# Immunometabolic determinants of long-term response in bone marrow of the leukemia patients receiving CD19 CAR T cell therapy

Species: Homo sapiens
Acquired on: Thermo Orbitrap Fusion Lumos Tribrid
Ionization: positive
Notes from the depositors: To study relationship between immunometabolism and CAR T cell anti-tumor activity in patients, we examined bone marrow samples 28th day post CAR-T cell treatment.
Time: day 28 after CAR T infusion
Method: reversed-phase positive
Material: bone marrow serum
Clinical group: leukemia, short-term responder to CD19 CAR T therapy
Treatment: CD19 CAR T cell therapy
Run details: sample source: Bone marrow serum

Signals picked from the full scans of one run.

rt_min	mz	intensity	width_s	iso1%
11.10	224.1234	1.4e6	3	-
11.10	467.2793	1.3e6	3	-
11.10	441.7720	1.3e6	3	-
11.10	257.2475	1.2e6	3	-
11.10	396.2184	1.1e6	2	-
11.10	256.6432	8.9e5	4	-
11.11	282.2791	4.3e6	3	-
11.11	191.9963	2.0e6	5	-
11.11	503.2664	2.0e6	5	-
11.11	781.5557	1.8e6	10	-
11.11	285.9090	1.5e6	6	-
11.11	457.3501	1.3e6	3	-
11.11	545.2913	1.2e6	3	-
11.11	926.6324	1.2e6	3	-
11.11	498.3455	1.1e6	14	-
11.11	810.6001	1.1e6	8	-
11.11	570.3326	1.0e6	2	-
11.11	480.4259	9.1e5	3	-
11.12	841.7798	1.8e6	9	-
11.12	879.6058	1.8e6	17	-
11.12	824.3688	1.7e6	3	-
11.12	859.7911	1.6e6	5	-
11.12	523.3242	1.1e6	3	-
11.13	535.3972	4.1e6	3	-
11.13	745.1185	2.2e6	5	-
11.13	496.4208	2.2e6	6	40
11.13	799.5499	2.1e6	7	-
11.13	756.9269	2.0e6	12	-
11.13	753.9232	1.7e6	16	-
11.13	812.5594	1.7e6	11	-
11.13	724.7045	1.7e6	5	-
11.13	733.5110	1.7e6	6	-
11.13	707.0941	1.5e6	7	-
11.13	721.6678	1.4e6	13	-
11.13	711.6601	1.3e6	8	-
11.13	696.9853	1.2e6	6	-
11.13	687.4790	1.2e6	5	-
11.13	857.5966	1.0e6	5	-
11.13	857.3450	9.9e5	6	96
11.14	504.2646	3.5e6	5	-
11.14	743.5131	2.4e6	3	-
11.14	833.1757	2.1e6	11	-
11.14	718.9973	2.1e6	4	72
11.14	774.7382	2.1e6	5	-
11.14	824.1690	1.9e6	12	-
11.14	745.3182	1.9e6	6	-
11.14	803.7561	1.9e6	6	-
11.14	753.1873	1.7e6	10	131
11.14	774.1360	1.6e6	6	-
11.14	853.5894	1.5e6	6	-
11.14	844.5819	1.5e6	12	-
11.14	680.4773	1.3e6	8	-
11.14	791.9470	1.3e6	15	-
11.14	792.1495	1.2e6	9	-
11.14	484.4358	1.1e6	4	-
11.14	501.3941	9.9e5	5	-
11.14	929.4355	9.3e5	7	-
11.14	833.3753	9.2e5	5	-
11.14	439.3787	8.9e5	6	-
11.15	765.9331	3.3e6	4	-
11.15	452.3946	2.5e6	5	-
11.15	704.4889	2.2e6	10	-
11.15	783.1428	1.9e6	4	-
11.15	816.5609	1.9e6	9	-
11.15	803.5548	1.7e6	11	-
11.15	794.7520	1.6e6	16	-
11.15	786.5447	1.5e6	11	-
11.15	838.5751	1.5e6	11	-
11.15	753.0193	1.4e6	11	-
11.15	905.1254	1.3e6	6	-
11.15	736.1762	1.3e6	3	-
11.15	736.7147	1.3e6	5	-
11.15	447.3464	1.2e6	15	-
11.15	850.7870	1.2e6	5	-
11.15	665.4632	1.2e6	3	-
11.15	483.2567	9.3e5	12	-
11.15	774.5369	2.5e6	7	-
11.15	774.3370	2.0e6	8	-
11.15	728.5016	1.9e6	10	-
11.15	713.9962	1.3e6	9	125
11.15	841.5776	1.3e6	7	-
11.15	408.3684	1.3e6	8	-
11.15	762.7301	9.1e5	4	-
11.17	178.2876	2.9e6	6	-
11.17	794.9512	2.5e6	6	-
11.17	372.7516	2.4e6	5	68
11.17	823.9693	2.0e6	9	-
11.17	831.8295	1.3e6	10	-
11.17	768.1338	1.2e6	11	-
11.17	760.6902	1.1e6	6	-
11.17	689.6471	1.1e6	5	-
11.17	738.6793	9.6e5	13	-
11.18	563.9056	5.2e6	2	-
11.18	227.6269	4.4e6	4	-
11.18	265.2526	3.9e6	4	-
11.18	228.1261	3.7e6	4	42
11.18	414.2179	3.2e6	2	-
11.18	379.2824	2.7e6	3	-
11.18	582.2070	2.3e6	2	-
11.18	339.2893	2.2e6	2	-
